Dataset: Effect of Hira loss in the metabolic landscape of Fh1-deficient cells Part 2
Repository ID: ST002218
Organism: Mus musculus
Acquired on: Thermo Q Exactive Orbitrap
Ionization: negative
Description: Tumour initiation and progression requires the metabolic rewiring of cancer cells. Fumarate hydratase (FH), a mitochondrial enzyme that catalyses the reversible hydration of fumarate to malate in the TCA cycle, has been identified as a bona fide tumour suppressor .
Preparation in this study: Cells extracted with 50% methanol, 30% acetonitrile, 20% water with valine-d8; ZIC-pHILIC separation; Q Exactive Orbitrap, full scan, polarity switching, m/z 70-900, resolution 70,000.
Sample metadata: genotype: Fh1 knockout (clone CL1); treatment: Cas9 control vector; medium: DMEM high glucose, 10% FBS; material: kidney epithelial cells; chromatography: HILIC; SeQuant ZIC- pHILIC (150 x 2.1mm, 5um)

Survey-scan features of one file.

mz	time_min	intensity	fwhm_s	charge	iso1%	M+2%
84.009	21.14	4.5e5	68	-	-	-
235.122	21.14	1.7e5	23	1	16	-
78.919	21.14	1.6e5	27	-	-	-
194.952	21.14	9.7e4	130	-	-	-
98.025	21.16	7.5e5	15	-	-	-
106.041	21.16	1.8e5	5	-	-	-
148.040	21.18	9.9e5	931	-	-	-
128.035	21.29	1.1e6	19	-	-	-
142.917	21.31	1.7e5	144	-	-	-
98.025	21.33	7.2e5	6	-	-	-
80.965	21.33	2.6e5	32	-	-	-
78.919	21.33	1.8e5	19	-	-	-
129.092	21.37	1.1e6	8	-	-	-
75.009	21.37	2.5e5	8	-	-	-
91.040	21.41	2.9e5	103	-	-	-
129.092	21.48	1.1e6	6	-	-	-
75.009	21.50	2.2e5	8	-	-	-
98.025	21.54	8.0e5	13	-	-	-
129.056	21.54	3.5e5	34	-	-	-
106.041	21.54	9.6e4	11	-	-	-
83.025	21.54	8.9e4	6	-	-	-
96.009	21.57	3.0e5	103	-	-	-
98.025	21.63	7.6e5	19	-	-	-
117.019	21.63	5.5e5	38	-	-	-
73.030	21.65	7.3e5	22	-	-	-
129.056	21.69	3.5e5	5	-	-	-
73.030	21.80	7.7e5	8	-	-	-
117.019	21.80	6.8e5	24	-	-	-
78.919	21.82	2.1e5	42	-	-	-
129.056	21.89	3.5e5	43	-	-	-
101.024	21.89	3.0e5	6	-	-	-
112.052	21.89	3.0e5	26	-	-	-
98.025	21.93	7.4e5	8	-	-	-
101.025	21.97	3.1e5	34	-	-	-
83.025	22.01	1.0e5	8	-	-	-
84.009	22.05	5.1e5	64	-	-	-
73.030	22.12	7.0e5	5	-	-	-
112.052	22.12	3.4e5	19	-	-	-
133.087	22.18	1.4e5	297	-	-	-
219.164	22.18	9.8e4	249	-	-	-
73.030	22.27	7.5e5	13	-	-	-
96.970	22.29	8.6e5	10	-	-	-
94.993	22.29	3.0e5	55	-	-	-
142.051	22.31	8.8e4	40	-	-	-
84.009	22.42	5.2e5	13	-	-	-
127.077	22.42	1.8e5	304	-	-	-
73.030	22.44	7.4e5	11	-	-	-
94.981	22.46	8.8e5	109	-	-	-
85.030	22.48	4.4e5	91	-	-	-
429.184	22.50	1.8e5	47	-	-	-
89.025	22.52	7.9e5	15	-	-	-
87.009	22.61	3.9e5	9	-	-	-
89.025	22.65	7.4e5	10	-	-	-
98.025	22.67	7.7e5	32	-	-	-
73.030	22.67	7.4e5	13	-	-	-
85.030	22.67	4.4e5	19	1	6	-
87.009	22.67	3.8e5	6	-	-	-
73.030	22.74	7.4e5	4	-	-	-
87.009	22.78	4.0e5	50	-	-	-
101.024	22.78	3.0e5	27	-	-	-
117.019	22.82	6.1e5	71	-	-	-
73.030	22.86	7.9e5	10	-	-	-
96.009	22.86	3.1e5	75	-	-	-
106.041	22.86	1.0e5	20	-	-	-
83.025	22.86	8.3e4	8	-	-	-
89.025	22.90	8.0e5	70	-	-	-
219.166	22.97	1.0e5	258	-	-	-
73.030	22.99	7.2e5	8	-	-	-
75.009	23.12	1.9e5	32	-	-	-
73.030	23.16	7.7e5	12	-	-	-
98.025	23.20	7.0e5	18	-	-	-
101.024	23.20	3.0e5	80	-	-	-
106.041	23.22	8.4e4	12	-	-	-
94.981	23.33	9.7e5	61	-	-	-
142.051	23.33	8.5e4	66	-	-	-
80.965	23.35	2.7e5	70	-	-	-
85.030	23.39	4.4e5	6	-	-	-
73.030	23.44	7.7e5	18	-	-	-
85.030	23.52	4.6e5	28	-	-	-
98.025	23.73	7.1e5	6	-	-	-
112.052	23.78	3.6e5	112	-	-	-
84.009	23.80	5.0e5	14	1	5	-
94.981	23.97	9.2e5	47	-	-	-
117.019	23.97	5.5e5	38	-	-	-
73.030	23.99	8.1e5	38	-	-	-
85.030	24.01	4.4e5	17	-	-	-
98.025	24.03	6.9e5	19	-	-	-
84.009	24.03	4.6e5	9	1	5	-
75.009	24.03	2.1e5	61	-	-	-
84.009	24.16	5.1e5	15	1	6	-
127.077	24.18	1.9e5	95	-	-	-
85.030	24.28	4.5e5	9	1	8	-
101.024	24.28	2.7e5	6	-	-	-
73.030	24.31	7.6e5	23	-	-	-
112.052	24.33	3.5e5	23	-	-	-
101.024	24.39	2.7e5	8	-	-	-
85.030	24.41	4.7e5	15	-	-	-
98.025	24.45	7.0e5	37	-	-	-
91.040	24.45	2.4e5	67	-	-	-
84.009	24.54	4.9e5	37	-	-	-
73.030	24.56	7.4e5	10	-	-	-
73.030	24.82	7.8e5	13	-	-	-
